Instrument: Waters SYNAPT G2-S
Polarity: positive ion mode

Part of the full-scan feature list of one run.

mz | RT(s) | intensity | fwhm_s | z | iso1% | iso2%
728.7856 | 626 | 3.8e3 | 70 | - | - | -
729.8521 | 635 | 3.6e3 | 21 | - | - | -
712.2381 | 640 | 3.7e3 | 34 | - | - | -
796.8974 | 640 | 3.6e3 | 38 | - | - | -
691.6256 | 640 | 3.5e3 | 29 | - | - | -
724.6371 | 640 | 3.4e3 | 50 | - | - | -
713.9416 | 643 | 3.7e3 | 24 | - | - | -
703.6378 | 643 | 3.7e3 | 29 | - | - | -
697.2717 | 647 | 4.0e3 | 53 | - | - | -
745.3059 | 647 | 3.8e3 | 41 | - | - | -
666.4193 | 647 | 3.6e3 | 46 | - | - | -
694.4444 | 652 | 4.1e3 | 46 | - | - | -
770.8755 | 652 | 4.1e3 | 17 | - | - | -
798.7070 | 652 | 3.4e3 | 17 | - | - | -
761.6736 | 652 | 3.2e3 | 34 | - | - | -
760.8819 | 655 | 4.0e3 | 24 | - | - | -
749.8663 | 655 | 4.0e3 | 38 | - | - | -
731.2667 | 655 | 3.9e3 | 41 | - | - | -
701.4535 | 655 | 3.7e3 | 34 | - | - | -
811.0130 | 655 | 3.6e3 | 29 | - | - | -
699.9518 | 655 | 3.6e3 | 29 | - | - | -
715.7861 | 655 | 3.5e3 | 29 | - | - | -
747.3046 | 660 | 3.3e3 | 58 | - | - | -
714.6431 | 664 | 4.0e3 | 50 | - | - | -
748.8821 | 664 | 4.0e3 | 46 | - | - | -
731.4736 | 664 | 3.6e3 | 16 | - | - | -
703.6140 | 664 | 2.9e3 | 41 | - | - | -
711.9394 | 664 | 2.6e3 | 21 | - | - | -
763.6808 | 669 | 4.0e3 | 33 | - | - | -
753.2969 | 669 | 3.9e3 | 54 | - | - | -
807.3134 | 669 | 3.9e3 | 29 | - | - | -
782.0889 | 669 | 3.8e3 | 29 | - | - | -
744.0669 | 669 | 3.7e3 | 25 | - | - | -
828.5183 | 669 | 3.7e3 | 50 | - | - | -
788.5130 | 669 | 3.7e3 | 66 | - | - | -
740.0737 | 669 | 3.6e3 | 38 | - | - | -
750.6300 | 669 | 3.5e3 | 21 | - | - | -
662.9109 | 669 | 3.3e3 | 49 | - | - | -
732.0594 | 669 | 3.1e3 | 17 | - | - | -
701.6011 | 669 | 3.0e3 | 24 | - | - | -
689.2591 | 669 | 3.0e3 | 45 | 3 | 112 | -
621.3848 | 669 | 2.6e3 | 25 | - | - | -
700.9426 | 672 | 4.1e3 | 54 | - | - | -
756.4732 | 672 | 3.9e3 | 46 | - | - | -
781.8914 | 672 | 3.9e3 | 33 | - | - | -
726.1227 | 672 | 3.6e3 | 25 | - | - | -
752.6715 | 672 | 3.5e3 | 24 | - | - | -
675.4171 | 672 | 3.2e3 | 46 | - | - | -
819.9165 | 672 | 3.1e3 | 29 | - | - | -
802.1068 | 672 | 2.8e3 | 41 | - | - | -
706.2715 | 672 | 2.7e3 | 21 | - | - | -
720.9480 | 672 | 2.7e3 | 37 | - | - | -
721.1196 | 676 | 3.9e3 | 25 | - | - | -
764.6802 | 676 | 3.9e3 | 41 | - | - | -
793.8975 | 676 | 3.8e3 | 24 | - | - | -
785.4892 | 676 | 3.5e3 | 25 | - | - | -
777.4823 | 676 | 3.4e3 | 50 | - | - | -
672.5807 | 676 | 3.4e3 | 29 | - | - | -
746.6659 | 676 | 3.1e3 | 49 | - | - | -
740.4592 | 676 | 2.9e3 | 29 | - | - | -
712.4355 | 676 | 2.9e3 | 24 | - | - | -
781.6925 | 676 | 2.7e3 | 41 | - | - | -
714.2616 | 676 | 2.5e3 | 33 | - | - | -
717.8444 | 676 | 2.3e3 | 21 | - | - | -
754.6837 | 676 | 2.3e3 | 37 | - | - | -
773.0880 | 681 | 3.8e3 | 22 | - | - | -
687.4440 | 681 | 3.6e3 | 33 | - | - | -
735.2974 | 681 | 3.4e3 | 34 | 2 | 77 | -
711.2772 | 681 | 3.1e3 | 58 | - | - | -
789.7068 | 681 | 3.0e3 | 21 | - | - | -
679.9235 | 681 | 2.8e3 | 54 | - | - | -
775.2911 | 681 | 2.8e3 | 22 | - | - | -
727.4531 | 681 | 2.5e3 | 49 | 3 | 105 | -
765.4972 | 681 | 2.4e3 | 37 | - | - | -
712.9510 | 681 | 2.4e3 | 49 | - | - | -
745.1337 | 681 | 2.3e3 | 17 | 2 | 122 | -
686.4454 | 681 | 2.1e3 | 33 | - | - | -
682.4188 | 684 | 3.8e3 | 37 | - | - | -
810.5183 | 684 | 3.5e3 | 58 | - | - | -
728.6221 | 684 | 3.2e3 | 25 | - | - | -
776.0864 | 684 | 3.1e3 | 20 | - | - | -
713.6611 | 684 | 2.7e3 | 17 | - | - | -
738.1264 | 684 | 2.5e3 | 37 | - | - | -
746.2812 | 684 | 2.4e3 | 25 | - | - | -
755.3036 | 684 | 2.2e3 | 54 | - | - | -
827.5362 | 684 | 2.2e3 | 20 | - | - | -
741.4544 | 689 | 3.5e3 | 29 | - | - | -
726.2688 | 689 | 3.4e3 | 37 | - | - | -
747.4858 | 689 | 3.2e3 | 37 | - | - | -
750.8911 | 689 | 3.2e3 | 54 | - | - | -
766.6897 | 689 | 2.9e3 | 25 | - | - | -
700.4330 | 689 | 2.9e3 | 49 | - | - | -
846.5351 | 689 | 2.3e3 | 37 | - | - | -
786.4934 | 693 | 3.6e3 | 20 | - | - | -
753.4872 | 693 | 3.6e3 | 29 | - | - | -
713.9426 | 693 | 3.5e3 | 17 | - | - | -
657.4107 | 693 | 3.3e3 | 20 | 3 | 70 | -
728.4471 | 693 | 3.1e3 | 42 | - | - | -
829.5352 | 693 | 2.9e3 | 49 | - | - | -
691.2730 | 693 | 2.9e3 | 24 | - | - | -
